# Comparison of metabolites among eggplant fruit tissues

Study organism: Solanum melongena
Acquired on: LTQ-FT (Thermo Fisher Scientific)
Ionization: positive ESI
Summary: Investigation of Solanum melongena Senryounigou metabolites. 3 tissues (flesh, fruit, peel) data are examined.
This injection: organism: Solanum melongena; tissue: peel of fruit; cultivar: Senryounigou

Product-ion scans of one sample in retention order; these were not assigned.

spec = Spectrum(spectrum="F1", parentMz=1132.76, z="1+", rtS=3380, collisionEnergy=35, data=[(1101.45,999),(1043.41,53)])

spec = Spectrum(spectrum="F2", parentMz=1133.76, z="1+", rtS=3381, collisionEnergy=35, data=[(1101.48,999),(1102.53,445)])

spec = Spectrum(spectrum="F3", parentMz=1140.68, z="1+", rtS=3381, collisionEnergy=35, data=[(1081.61,999),(1082.67,497),(1121.72,361),(1083.69,220),(1122.70,166),(1084.78,66),(1123.64,51),(1010.52,41)])

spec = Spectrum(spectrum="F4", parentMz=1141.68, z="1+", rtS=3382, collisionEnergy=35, data=[(1081.67,999),(1082.68,598),(1121.76,437),(1122.71,262),(1083.67,255),(1123.70,87),(1084.63,70),(1010.52,41)])

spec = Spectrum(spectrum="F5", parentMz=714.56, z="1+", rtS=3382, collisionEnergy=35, data=[(696.36,999),(534.49,174),(697.42,59)])

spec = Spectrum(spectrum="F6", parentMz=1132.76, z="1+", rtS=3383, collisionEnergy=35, data=[(1101.46,999),(1102.47,59)])

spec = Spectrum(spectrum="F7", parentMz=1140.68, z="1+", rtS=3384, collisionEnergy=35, data=[(1081.61,999),(1082.62,616),(1121.67,368),(1083.65,254),(1122.65,251),(1123.69,106),(1010.62,63),(1084.73,61),(1053.65,47)])

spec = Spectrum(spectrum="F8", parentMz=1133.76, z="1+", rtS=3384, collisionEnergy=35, data=[(1101.52,999),(1102.59,469)])

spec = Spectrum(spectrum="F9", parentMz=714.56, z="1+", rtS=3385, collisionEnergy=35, data=[(696.35,999),(534.42,204),(697.40,63)])

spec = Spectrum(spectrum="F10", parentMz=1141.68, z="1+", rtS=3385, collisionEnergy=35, data=[(1081.67,999),(1082.66,665),(1121.66,427),(1083.71,300),(1122.64,222),(1123.71,103),(1084.72,67),(1010.69,46)])

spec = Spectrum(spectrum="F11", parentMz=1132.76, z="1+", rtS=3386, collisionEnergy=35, data=[(1101.45,999),(1102.38,70)])

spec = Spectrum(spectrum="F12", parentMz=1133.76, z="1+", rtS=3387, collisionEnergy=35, data=[(1101.51,999),(1102.49,621)])

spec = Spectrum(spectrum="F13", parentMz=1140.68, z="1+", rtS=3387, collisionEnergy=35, data=[(1081.60,999),(1082.63,628),(1121.69,321),(1122.63,258),(1083.60,257),(1123.69,98),(1010.46,62),(1084.65,62),(1053.64,42)])

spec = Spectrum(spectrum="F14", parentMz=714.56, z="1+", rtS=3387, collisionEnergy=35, data=[(696.43,999),(534.48,164),(697.50,44)])

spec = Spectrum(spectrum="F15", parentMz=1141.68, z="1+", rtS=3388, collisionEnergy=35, data=[(1081.63,999),(1082.64,668),(1121.63,372),(1122.64,259),(1083.68,240),(1123.70,98),(1010.54,60),(1084.65,59)])

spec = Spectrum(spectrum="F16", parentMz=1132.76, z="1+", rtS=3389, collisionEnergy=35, data=[(1101.46,999),(1102.38,47),(1043.45,40)])

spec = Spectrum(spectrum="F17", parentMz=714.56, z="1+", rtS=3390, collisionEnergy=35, data=[(696.41,999),(534.39,123),(697.49,43)])

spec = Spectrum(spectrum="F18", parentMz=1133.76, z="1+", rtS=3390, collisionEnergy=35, data=[(1101.46,999),(1102.51,427),(1043.47,40)])

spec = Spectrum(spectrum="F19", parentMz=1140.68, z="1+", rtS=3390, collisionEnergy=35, data=[(1081.61,999),(1082.61,622),(1121.60,358),(1083.62,214),(1122.66,201),(1123.61,115),(1084.74,53),(1010.69,47),(1111.71,44)])

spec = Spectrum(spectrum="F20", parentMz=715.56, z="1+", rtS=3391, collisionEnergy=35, data=[(696.38,999),(697.42,367),(534.41,153),(535.50,54),(552.07,48)])

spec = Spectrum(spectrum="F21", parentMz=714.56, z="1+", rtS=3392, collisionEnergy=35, data=[(696.38,999),(534.43,189),(697.50,47)])

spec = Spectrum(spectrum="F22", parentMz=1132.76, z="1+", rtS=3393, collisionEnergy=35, data=[(1101.52,999),(1043.56,44),(1102.51,42)])

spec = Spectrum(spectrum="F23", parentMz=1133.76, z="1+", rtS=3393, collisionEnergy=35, data=[(1101.51,999),(1102.46,499)])

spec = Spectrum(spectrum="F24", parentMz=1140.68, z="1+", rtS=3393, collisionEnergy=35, data=[(1081.69,999),(1082.70,545),(1121.68,411),(1083.60,254),(1122.65,216),(1123.70,116),(1084.72,62),(1053.63,41)])

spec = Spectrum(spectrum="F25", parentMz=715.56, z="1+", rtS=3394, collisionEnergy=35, data=[(696.38,999),(697.37,431),(534.39,168),(535.51,54)])

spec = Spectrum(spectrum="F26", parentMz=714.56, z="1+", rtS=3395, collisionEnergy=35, data=[(696.41,999),(534.42,157)])

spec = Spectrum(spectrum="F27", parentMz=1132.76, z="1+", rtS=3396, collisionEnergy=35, data=[(1101.47,999),(1102.59,46)])

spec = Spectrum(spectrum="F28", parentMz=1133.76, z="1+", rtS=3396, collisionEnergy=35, data=[(1101.49,999),(1102.46,445)])

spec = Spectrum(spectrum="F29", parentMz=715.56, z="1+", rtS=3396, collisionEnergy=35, data=[(696.39,999),(697.44,355),(534.38,168),(535.48,49)])

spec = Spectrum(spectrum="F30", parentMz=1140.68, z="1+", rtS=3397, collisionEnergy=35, data=[(1081.63,999),(1082.67,526),(1121.70,335),(1122.68,225),(1083.70,214),(1123.67,77),(1084.67,71),(1053.60,44)])

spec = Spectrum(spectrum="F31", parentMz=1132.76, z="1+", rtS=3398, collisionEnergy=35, data=[(1101.46,999)])

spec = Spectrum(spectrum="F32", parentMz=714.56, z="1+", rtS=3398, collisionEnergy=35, data=[(696.41,999),(534.35,173),(573.43,62)])

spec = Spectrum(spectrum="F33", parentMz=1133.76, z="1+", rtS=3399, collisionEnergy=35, data=[(1101.48,999),(1102.49,459)])

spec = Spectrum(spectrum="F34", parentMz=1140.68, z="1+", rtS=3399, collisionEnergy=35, data=[(1081.66,999),(1082.65,584),(1121.65,323),(1122.66,199),(1083.68,193),(1123.68,85),(1084.73,62),(1010.51,42)])

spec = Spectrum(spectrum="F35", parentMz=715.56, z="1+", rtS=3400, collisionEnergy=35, data=[(696.43,999),(697.49,358),(534.43,174),(573.49,59),(535.47,43)])

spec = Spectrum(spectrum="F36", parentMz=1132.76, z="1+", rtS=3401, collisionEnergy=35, data=[(1101.39,999)])

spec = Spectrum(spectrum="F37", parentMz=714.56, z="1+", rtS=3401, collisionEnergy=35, data=[(696.34,999),(534.40,161),(573.49,79),(697.36,48)])

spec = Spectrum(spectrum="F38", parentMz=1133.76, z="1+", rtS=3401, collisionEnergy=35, data=[(1101.43,999),(1102.56,462)])

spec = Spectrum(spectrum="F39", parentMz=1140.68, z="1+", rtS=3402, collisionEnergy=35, data=[(1081.66,999),(1082.64,564),(1121.67,328),(1083.65,192),(1122.65,190),(1123.76,101),(1084.75,79),(1010.49,49)])

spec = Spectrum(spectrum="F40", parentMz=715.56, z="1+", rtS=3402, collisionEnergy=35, data=[(696.39,999),(697.42,401),(534.49,134),(573.54,62),(535.42,52)])

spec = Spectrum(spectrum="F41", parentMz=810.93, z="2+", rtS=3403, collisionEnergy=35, data=[(680.10,999),(737.11,942),(736.37,844),(1164.56,319),(681.13,286),(666.12,276),(788.13,255),(722.44,181),(1165.59,141),(1065.41,139)])

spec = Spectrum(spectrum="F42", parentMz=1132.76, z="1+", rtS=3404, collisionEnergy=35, data=[(1101.47,999),(665.39,56),(1102.61,45)])

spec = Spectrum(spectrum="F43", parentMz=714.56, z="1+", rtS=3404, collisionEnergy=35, data=[(696.39,999),(534.41,170),(573.47,59),(697.40,51)])

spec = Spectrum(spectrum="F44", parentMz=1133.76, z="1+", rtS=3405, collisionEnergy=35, data=[(1101.50,999),(1102.50,475)])

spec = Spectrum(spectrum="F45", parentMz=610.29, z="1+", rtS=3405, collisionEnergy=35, data=[(448.26,999),(397.29,930),(577.27,255),(449.23,218),(398.26,199),(365.24,146),(436.18,127),(195.15,123),(368.14,114),(578.33,104)])

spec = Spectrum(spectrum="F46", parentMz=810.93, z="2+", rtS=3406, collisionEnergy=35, data=[(737.08,999),(680.12,937),(736.36,775),(1164.64,383),(666.14,309),(788.14,293),(722.64,291),(1165.63,197),(681.11,162),(1221.58,152)])

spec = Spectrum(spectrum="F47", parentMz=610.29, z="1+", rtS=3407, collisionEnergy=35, data=[(397.25,999),(448.24,928),(398.40,228),(577.36,222),(449.32,208),(195.20,145),(368.22,116),(436.31,102),(365.31,84),(578.34,80)])

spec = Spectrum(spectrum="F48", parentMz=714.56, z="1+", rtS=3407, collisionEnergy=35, data=[(696.44,999),(534.38,155),(697.48,59),(552.23,48),(573.43,47)])

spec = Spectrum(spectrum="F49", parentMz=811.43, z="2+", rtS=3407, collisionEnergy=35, data=[(680.09,999),(737.05,961),(736.36,877),(1164.58,308),(788.13,265),(666.51,203),(681.06,203),(793.23,192),(722.40,180),(1221.62,157)])

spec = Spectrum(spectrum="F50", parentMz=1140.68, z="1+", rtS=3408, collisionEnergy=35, data=[(1081.65,999),(1082.65,600),(1121.65,352),(1122.73,216),(1083.62,214),(1123.82,87),(1084.69,76),(1111.66,66),(1010.66,58)])

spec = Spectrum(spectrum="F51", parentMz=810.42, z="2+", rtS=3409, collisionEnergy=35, data=[(736.64,999),(680.12,578),(666.14,195),(737.58,183),(1164.59,168),(788.17,138),(1165.58,105),(722.45,98),(681.08,98),(723.14,97)])

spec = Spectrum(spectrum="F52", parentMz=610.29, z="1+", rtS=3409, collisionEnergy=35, data=[(448.25,999),(397.30,962),(398.36,257),(449.32,251),(577.33,246),(195.19,172),(436.25,146),(396.57,137),(365.22,135),(368.29,128)])

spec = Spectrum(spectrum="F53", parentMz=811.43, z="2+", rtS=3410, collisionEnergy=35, data=[(737.09,999),(680.14,949),(736.37,895),(1164.58,315),(788.16,272),(666.17,263),(722.69,251),(1165.63,213),(1221.63,165),(680.99,159)])

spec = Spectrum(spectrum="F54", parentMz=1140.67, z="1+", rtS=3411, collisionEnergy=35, data=[(1081.64,999),(1082.70,571),(1121.64,375),(1083.76,246),(1122.64,239),(1123.75,73),(1084.76,47),(1011.48,46),(1010.53,43)])

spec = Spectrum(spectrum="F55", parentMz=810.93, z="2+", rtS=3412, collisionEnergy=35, data=[(736.63,999),(680.05,552),(737.60,202),(788.12,167),(1164.59,160),(681.08,126),(666.59,112),(722.60,99),(665.82,92),(1221.58,92)])

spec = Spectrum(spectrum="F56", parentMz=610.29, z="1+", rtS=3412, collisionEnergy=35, data=[(397.21,999),(448.29,990),(577.32,252),(398.36,245),(449.24,209),(195.13,166),(436.27,141),(368.19,111),(365.23,109),(236.30,66)])

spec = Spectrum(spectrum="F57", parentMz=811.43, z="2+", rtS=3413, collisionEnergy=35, data=[(736.61,999),(680.11,568),(737.62,275),(666.10,190),(1164.58,190),(681.03,148),(722.61,141),(788.17,141),(1165.60,96),(1221.64,77)])

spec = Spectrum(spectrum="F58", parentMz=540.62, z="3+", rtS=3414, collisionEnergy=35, data=[(737.13,999),(736.36,854),(491.37,180),(509.89,164),(497.88,124),(680.22,78),(482.19,57),(525.68,47),(626.42,40)])

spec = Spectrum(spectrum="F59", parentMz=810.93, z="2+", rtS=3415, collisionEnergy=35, data=[(737.09,999),(680.12,983),(736.40,949),(1164.60,325),(666.13,303),(788.14,270),(722.66,250),(681.11,201),(1165.51,192),(1065.49,143)])

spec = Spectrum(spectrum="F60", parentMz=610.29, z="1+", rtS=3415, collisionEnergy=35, data=[(448.29,999),(397.31,990),(398.31,274),(577.34,240),(449.32,232),(195.14,166),(436.25,155),(365.34,126),(368.21,116),(578.25,97)])
